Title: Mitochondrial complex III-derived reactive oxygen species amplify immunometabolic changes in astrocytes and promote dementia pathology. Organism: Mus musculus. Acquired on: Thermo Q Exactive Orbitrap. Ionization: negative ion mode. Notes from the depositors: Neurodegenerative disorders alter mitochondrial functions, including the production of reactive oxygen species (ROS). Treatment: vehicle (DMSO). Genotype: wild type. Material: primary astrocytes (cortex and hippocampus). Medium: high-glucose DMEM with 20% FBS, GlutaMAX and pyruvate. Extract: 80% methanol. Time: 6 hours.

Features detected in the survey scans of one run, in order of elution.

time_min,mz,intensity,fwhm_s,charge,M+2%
10.51,218.067,1.3e5,11,-,-
10.51,154.947,1.2e5,32,-,-
10.51,142.038,1.1e5,7,-,-
10.51,289.116,7.2e4,11,-,-
10.51,407.988,6.8e4,14,-,-
10.51,408.986,4.2e4,7,-,-
10.53,270.076,2.7e5,7,-,-
10.53,124.045,1.7e5,5,-,-
10.53,156.931,1.7e5,39,-,-
10.53,136.863,1.3e5,11,-,-
10.53,330.019,1.2e5,13,-,-
10.53,286.977,1.1e5,18,-,-
10.53,185.981,1.1e5,14,-,-
10.53,138.031,9.0e4,8,-,-
10.53,208.939,6.1e4,8,-,-
10.53,207.009,6.1e4,12,-,-
10.53,426.986,4.3e4,8,-,-
10.53,381.486,4.1e4,8,-,-
10.55,84.045,1.6e5,6,-,-
10.55,412.072,1.6e5,13,-,-
10.55,346.072,1.5e5,7,-,-
10.55,272.999,1.4e5,20,-,-
10.55,246.982,1.4e5,18,-,-
10.55,384.077,1.3e5,14,-,-
10.55,182.035,1.2e5,9,-,-
10.55,695.996,1.1e5,9,-,-
10.55,71.013,1.1e5,9,-,-
10.55,197.940,6.1e4,13,-,-
10.55,110.917,4.8e4,19,-,-
10.55,438.114,3.5e4,6,-,-
10.57,145.081,2.5e5,8,-,-
10.57,203.020,2.3e5,12,-,-
10.57,258.975,1.8e5,26,-,-
10.57,97.040,1.7e5,13,-,-
10.57,200.951,1.4e5,25,-,-
10.57,417.999,1.3e5,6,-,-
10.57,272.007,1.2e5,6,-,-
10.57,258.982,1.1e5,7,-,-
10.57,328.962,1.1e5,13,-,-
10.57,260.979,1.0e5,9,-,-
10.57,838.667,9.5e4,12,-,-
10.57,166.975,8.5e4,9,-,-
10.57,358.912,5.2e4,15,-,-
10.59,234.931,4.5e5,32,-,-
10.59,231.098,4.1e5,28,-,-
10.59,292.103,2.6e5,12,-,-
10.59,259.920,1.7e5,22,-,-
10.59,82.972,1.7e5,33,-,-
10.59,292.058,1.2e5,12,-,-
10.59,409.985,8.6e4,20,-,-
10.59,268.901,8.2e4,33,-,-
10.61,321.166,4.1e5,18,-,-
10.61,225.915,2.7e5,8,-,-
10.61,227.913,2.4e5,8,-,-
10.61,328.080,2.2e5,12,-,-
10.61,168.043,2.2e5,14,-,-
10.61,260.917,1.4e5,21,-,-
10.61,128.887,1.3e5,4,-,-
10.61,277.931,1.1e5,22,-,-
10.61,155.934,9.8e4,33,-,-
10.61,183.006,7.7e4,9,-,-
10.61,461.990,7.6e4,9,-,-
10.61,235.986,7.1e4,12,-,-
10.61,239.077,6.0e4,8,-,-
10.61,240.988,4.5e4,6,-,-
10.63,173.082,1.0e5,56,-,-
10.63,182.825,8.5e4,5,-,-
10.63,205.017,7.5e4,13,-,-
10.63,498.323,6.8e4,7,-,-
10.63,241.921,6.2e4,6,-,-
10.63,330.077,5.9e4,9,-,-
10.63,327.485,5.9e4,8,-,-
10.63,132.030,5.8e4,13,-,-
10.63,411.983,5.1e4,7,-,-
10.65,357.143,9.2e4,15,-,-
10.65,278.928,8.0e4,21,-,-
10.65,239.924,6.5e4,8,-,-
10.65,214.968,5.0e4,9,-,-
10.65,839.333,4.7e4,9,-,-
10.67,138.875,2.9e5,14,-,-
10.67,257.924,2.6e5,26,-,-
10.67,380.905,1.5e5,17,-,-
10.67,128.887,1.5e5,17,-,-
10.67,140.872,1.1e5,13,-,-
10.67,136.880,1.1e5,28,-,-
10.67,232.979,8.6e4,24,-,-
10.67,173.957,8.1e4,25,-,-
10.67,836.670,7.1e4,20,-,-
10.67,302.928,7.1e4,15,-,-
10.67,128.899,6.5e4,5,-,-
10.67,322.169,6.3e4,14,-,-
10.67,440.872,4.7e4,6,-,-
10.69,136.877,2.9e5,15,-,-
10.69,275.935,1.5e5,26,-,-
10.69,277.069,5.7e4,8,-,-
10.69,176.876,5.6e4,6,-,-
10.69,154.993,4.3e4,6,-,-
10.71,130.884,1.3e5,11,-,-
10.71,150.034,9.7e4,13,-,-
10.71,139.007,4.1e4,11,-,-
10.73,155.911,4.1e5,20,-,-
10.73,156.912,1.4e5,33,-,-
10.73,128.888,1.1e5,9,-,-
10.73,158.909,6.2e4,11,-,-
10.73,153.019,4.9e4,11,-,-
10.75,346.890,4.3e5,20,1,44
10.75,286.879,3.3e5,31,-,-
10.75,158.939,1.4e5,27,-,-
10.75,130.895,1.1e5,9,-,-
10.75,159.905,9.8e4,18,-,-
10.75,302.082,6.2e4,11,-,-
10.75,433.895,5.6e4,11,-,-
10.77,157.908,2.9e5,22,-,-
10.77,288.876,2.2e5,29,-,-
10.77,356.915,1.5e5,18,-,-
10.77,633.975,1.3e5,9,1,91
10.77,166.029,1.1e5,12,-,-
10.77,248.054,8.3e4,22,-,-
10.77,270.909,7.1e4,9,-,-
10.77,290.874,6.9e4,11,-,-
10.77,77.567,4.5e4,5,-,-
10.79,264.108,4.2e5,15,-,-
10.79,251.945,4.2e5,29,-,-
10.79,662.101,3.0e5,14,1,-
10.79,756.023,1.9e5,13,1,109
10.79,300.085,1.8e5,17,-,-
10.79,434.892,1.3e5,17,-,-
10.79,406.901,1.2e5,17,-,-
10.79,334.912,1.1e5,18,-,-
10.79,235.931,1.0e5,20,-,-
10.79,328.924,7.1e4,17,-,-
10.81,96.922,4.1e5,20,-,-
10.81,113.035,4.0e5,13,-,-
10.81,253.941,3.7e5,27,-,-
10.81,196.072,2.3e5,21,-,-
10.81,168.832,1.7e5,27,-,-
10.81,190.892,1.6e5,14,-,-
10.81,233.934,1.6e5,27,-,-
10.81,176.961,1.5e5,21,-,-
10.81,315.904,1.2e5,22,-,-
10.81,139.017,7.3e4,11,-,-
10.83,311.912,3.9e5,28,-,-
10.83,143.046,3.1e5,14,-,-
10.83,236.928,2.1e5,26,-,-
10.83,401.037,2.0e5,7,-,-
10.83,720.059,1.7e5,14,-,-
10.83,137.940,1.5e5,21,-,-
10.83,271.995,1.4e5,11,-,-
10.83,318.022,1.4e5,6,-,-
10.83,166.043,1.3e5,14,-,-
10.83,298.028,1.2e5,9,-,-
10.83,228.051,8.9e4,12,-,-
10.85,114.019,4.3e5,50,-,-
10.85,389.038,4.2e5,9,-,-
10.85,299.024,3.9e5,11,-,-
10.85,135.945,3.3e5,28,-,-
10.85,116.046,3.3e5,11,-,-
10.85,387.040,3.2e5,11,-,-
10.85,132.946,3.2e5,18,-,-
10.85,318.076,3.0e5,12,-,-
10.85,288.067,2.9e5,9,-,-
10.85,95.976,2.8e5,20,-,-
10.85,321.129,2.8e5,12,-,-
10.85,348.086,2.8e5,13,-,-
10.85,167.947,2.7e5,9,-,-
10.85,174.947,2.3e5,11,-,-
10.85,311.965,2.2e5,9,-,-
10.85,246.057,2.2e5,20,-,-
10.85,169.944,2.1e5,9,-,-
10.85,410.092,1.9e5,9,-,-
10.85,152.023,1.9e5,9,-,-
10.85,365.060,1.7e5,11,-,-
10.85,214.038,1.6e5,9,-,-
10.85,333.111,1.5e5,13,-,-
10.85,108.902,1.5e5,21,-,-
10.85,489.065,1.5e5,8,-,-
10.85,140.913,1.5e5,12,-,-
10.85,403.034,1.4e5,7,-,-
10.85,100.946,1.4e5,24,-,-
10.85,110.001,1.1e5,9,-,-
10.85,334.055,1.1e5,15,-,-
10.85,110.899,1.1e5,20,-,-
10.85,269.014,9.4e4,8,-,-
10.85,165.837,8.9e4,11,-,-
10.85,154.055,8.8e4,18,-,-
10.85,367.057,8.6e4,7,-,-
10.85,217.037,8.6e4,17,-,-
10.85,169.098,8.4e4,20,-,-
10.85,365.072,8.1e4,15,-,-
10.85,209.939,8.0e4,9,-,-
10.87,148.061,4.3e5,11,-,-
10.87,174.964,3.7e5,33,-,-
10.87,186.052,3.2e5,8,-,-
10.87,76.780,2.4e5,11,-,-
10.87,217.048,2.3e5,17,-,-
10.87,143.082,2.0e5,13,-,-
10.87,208.009,1.8e5,12,-,-
10.87,287.981,1.1e5,8,-,-
10.87,203.056,9.1e4,5,-,-
10.87,206.049,7.5e4,9,-,-
10.87,370.110,7.3e4,13,-,-
10.87,489.047,7.1e4,7,-,-
10.87,347.102,6.5e4,20,-,-
10.89,171.066,2.7e5,14,-,-
10.89,285.986,2.7e5,8,-,-
10.89,416.178,2.1e5,12,-,-
10.89,287.911,1.7e5,9,-,-
10.89,170.046,1.6e5,12,-,-
10.89,487.050,1.5e5,9,-,-
10.89,215.043,1.2e5,12,-,-
10.89,303.996,1.1e5,15,-,-
10.89,173.968,1.1e5,31,-,-
10.89,356.102,1.1e5,18,-,-
10.89,367.926,9.6e4,8,-,-
10.89,364.888,9.1e4,18,-,-
10.89,352.091,8.9e4,14,-,-
10.89,219.045,7.5e4,15,-,-
10.91,429.104,3.8e5,8,-,-
10.91,98.949,3.5e5,25,-,-
10.91,132.900,3.2e5,24,-,-
10.91,336.898,3.2e5,26,-,-
10.91,154.869,3.2e5,18,-,-
10.91,102.020,3.0e5,38,-,-
10.91,137.986,1.9e5,78,-,-
10.91,331.962,1.7e5,9,-,-
10.91,150.886,1.4e5,14,-,-
10.91,169.834,1.1e5,21,-,-
10.91,432.128,1.1e5,12,-,-
10.91,127.076,1.0e5,7,-,-
10.91,142.910,9.7e4,11,-,-
10.91,595.465,9.5e4,5,-,-
10.91,361.044,9.4e4,7,-,-
10.91,289.908,8.8e4,6,-,-
10.91,215.046,8.8e4,11,-,-
10.91,264.128,6.1e4,7,-,-
10.92,152.872,3.6e5,20,-,-
10.92,329.966,2.6e5,11,-,-
10.92,451.086,2.4e5,9,-,-
10.92,137.892,2.3e5,26,-,-
10.92,522.170,2.0e5,9,-,-
10.92,152.883,1.8e5,12,-,-
10.92,273.101,1.6e5,15,-,-
10.92,256.919,1.6e5,5,-,-
10.92,188.093,1.5e5,13,-,-
10.92,231.027,1.4e5,15,-,-
10.92,245.052,1.4e5,11,-,-
10.92,189.076,1.3e5,21,-,-
10.92,174.954,1.3e5,12,-,-
10.92,167.836,1.1e5,18,-,-
10.92,379.034,9.1e4,5,-,-
10.92,580.164,8.8e4,21,-,-
10.92,167.021,7.5e4,6,-,-
10.92,195.088,7.5e4,17,-,-
10.92,212.021,7.0e4,7,-,-
10.94,163.991,2.9e5,9,-,-
10.94,379.100,2.5e5,12,-,-
10.94,201.952,2.4e5,9,-,-
10.94,332.058,2.3e5,15,-,-
10.94,104.007,2.1e5,11,-,-
10.94,164.002,1.3e5,9,-,-
10.94,199.978,1.2e5,9,-,-
10.94,213.017,1.1e5,13,-,-
10.94,308.050,1.1e5,6,-,-
10.94,319.968,1.1e5,7,-,-
10.94,556.163,9.2e4,9,-,-
10.94,434.995,7.5e4,5,-,-
10.96,237.124,3.5e5,17,-,-
10.96,104.040,3.2e5,8,-,-
10.96,320.038,2.9e5,12,-,-
10.96,178.978,2.9e5,58,-,-
10.96,293.099,2.5e5,11,-,-
10.96,300.039,2.0e5,19,-,-
10.96,182.012,1.6e5,11,-,-
10.96,104.042,1.6e5,7,-,-
10.96,161.981,1.6e5,9,-,-
10.96,267.072,1.5e5,9,-,-
10.96,162.077,1.5e5,11,-,-
10.96,324.982,1.4e5,7,-,-
10.96,114.056,1.2e5,26,-,-
10.96,329.075,1.1e5,7,-,-
10.96,172.830,1.1e5,14,-,-
10.96,177.981,1.0e5,39,-,-
10.96,354.026,9.8e4,6,-,-
10.96,469.166,9.0e4,8,-,-
10.96,381.098,8.2e4,8,-,-
10.96,203.092,8.1e4,14,-,-
10.96,187.061,7.9e4,30,-,-
10.96,118.969,6.3e4,29,-,-
10.96,84.045,5.7e4,12,-,-
10.96,192.036,5.0e4,10,-,-
10.98,303.083,3.5e5,14,1,-
10.98,328.023,2.7e5,7,-,-
10.98,336.141,2.2e5,8,-,-
10.98,269.021,2.1e5,9,-,-
10.98,156.066,1.4e5,37,-,-
10.98,434.059,1.3e5,7,-,-
10.98,168.836,1.3e5,18,-,-
10.98,133.014,9.9e4,32,-,-
10.98,170.997,9.7e4,14,-,-
10.98,330.020,8.8e4,9,-,-
10.98,372.117,8.6e4,9,-,-
10.98,323.109,8.4e4,8,-,-
10.98,305.063,7.6e4,13,-,-
10.98,361.090,6.9e4,5,-,-
10.98,175.085,6.4e4,12,-,-
10.98,485.120,6.1e4,5,-,-
10.98,114.002,6.0e4,30,-,-
11.00,192.088,3.0e5,12,-,-
11.00,216.067,2.7e5,10,-,-
11.00,170.833,2.0e5,17,-,-
11.00,278.000,1.2e5,11,-,-
11.00,292.084,9.4e4,6,-,-
11.00,187.097,7.0e4,36,-,-
11.00,204.033,6.2e4,8,-,-
11.00,340.050,5.5e4,6,-,-
11.00,169.062,4.8e4,25,-,-
11.02,132.954,4.4e5,7,-,-
11.02,146.025,2.0e5,37,-,-
11.02,284.098,1.8e5,11,-,-
11.02,397.114,1.3e5,10,-,-
11.02,157.062,7.4e4,13,-,-
11.02,131.957,5.5e4,5,-,-
11.02,138.056,5.1e4,14,-,-
11.02,196.061,4.7e4,14,-,-
11.04,153.868,1.2e5,14,-,-
11.04,239.115,1.0e5,12,-,-
11.04,453.130,8.3e4,7,-,-
11.04,559.166,6.8e4,6,-,-
11.04,381.023,6.5e4,10,-,-
11.06,129.056,3.1e5,184,-,-
11.06,115.015,1.1e5,104,-,-
11.06,155.865,7.3e4,12,-,-
11.06,383.020,7.1e4,6,-,-
11.06,347.059,6.7e4,12,-,-
11.06,564.089,5.6e4,5,-,-
11.06,149.024,5.1e4,32,-,-
11.06,423.030,4.1e4,13,-,-
11.06,139.040,3.3e4,18,-,-
11.08,213.099,5.9e4,10,-,-
11.08,277.991,4.9e4,8,-,-
11.10,99.020,1.6e5,27,-,-
11.10,459.060,1.6e5,8,-,-
11.10,299.099,1.6e5,14,-,-
11.10,302.064,1.5e5,14,-,-
11.10,299.073,1.3e5,13,-,-
11.10,620.143,1.0e5,7,-,-
11.10,439.074,7.4e4,8,-,-
11.10,275.993,6.5e4,11,-,-
11.10,644.122,6.4e4,6,-,-
11.10,254.012,5.7e4,6,-,-
11.12,401.101,4.4e5,10,1,33
11.12,122.025,3.6e5,88,-,-
11.12,345.141,1.5e5,25,-,-
11.12,287.101,1.1e5,13,-,-
11.12,85.029,1.1e5,19,-,-
11.12,437.077,1.1e5,8,-,-
11.12,461.056,1.0e5,11,-,-
11.12,622.140,7.5e4,7,-,-
11.12,401.129,7.4e4,7,-,-
11.12,237.055,5.3e4,7,-,-
11.12,122.033,5.0e4,20,-,-
11.12,242.052,4.9e4,11,-,-
11.12,767.231,4.5e4,5,-,-
11.12,280.036,3.5e4,6,-,-
11.14,116.972,1.5e5,45,-,-
11.14,222.098,1.3e5,14,-,-
11.14,171.102,7.8e4,24,-,-
11.14,485.130,6.9e4,7,-,-
11.14,642.125,6.5e4,7,-,-
11.14,891.247,5.1e4,7,-,-
11.14,730.159,5.1e4,8,-,-
11.14,192.023,4.9e4,25,-,-
11.14,449.153,4.7e4,7,-,-
11.14,157.014,4.0e4,12,-,-
11.14,182.058,3.8e4,11,-,-
11.16,306.091,3.9e5,15,-,-
11.16,78.959,2.6e5,10,-,-
11.16,122.985,2.6e5,12,-,-
11.16,286.104,1.9e5,14,-,-
11.16,175.061,1.8e5,17,-,-
11.16,159.066,1.7e5,34,-,-
11.16,83.025,1.7e5,101,-,-
11.16,350.049,1.2e5,13,-,-
11.16,584.166,1.1e5,10,-,-
11.16,131.071,6.3e4,20,-,-
11.16,586.163,6.3e4,5,-,-
11.16,243.077,6.0e4,11,-,-
11.16,360.046,5.8e4,10,-,-
11.16,377.114,5.7e4,7,-,-
11.16,179.035,5.3e4,14,-,-
11.16,169.040,4.8e4,14,-,-
11.16,352.046,4.3e4,6,-,-
11.16,149.994,4.2e4,10,-,-
11.16,142.026,3.5e4,12,-,-
11.16,128.018,3.5e4,50,-,-
11.18,243.098,2.3e5,12,-,-
11.18,306.105,1.0e5,15,-,-
11.18,708.184,9.2e4,10,-,-
11.18,168.035,7.9e4,14,-,-
11.18,547.101,6.2e4,11,-,-
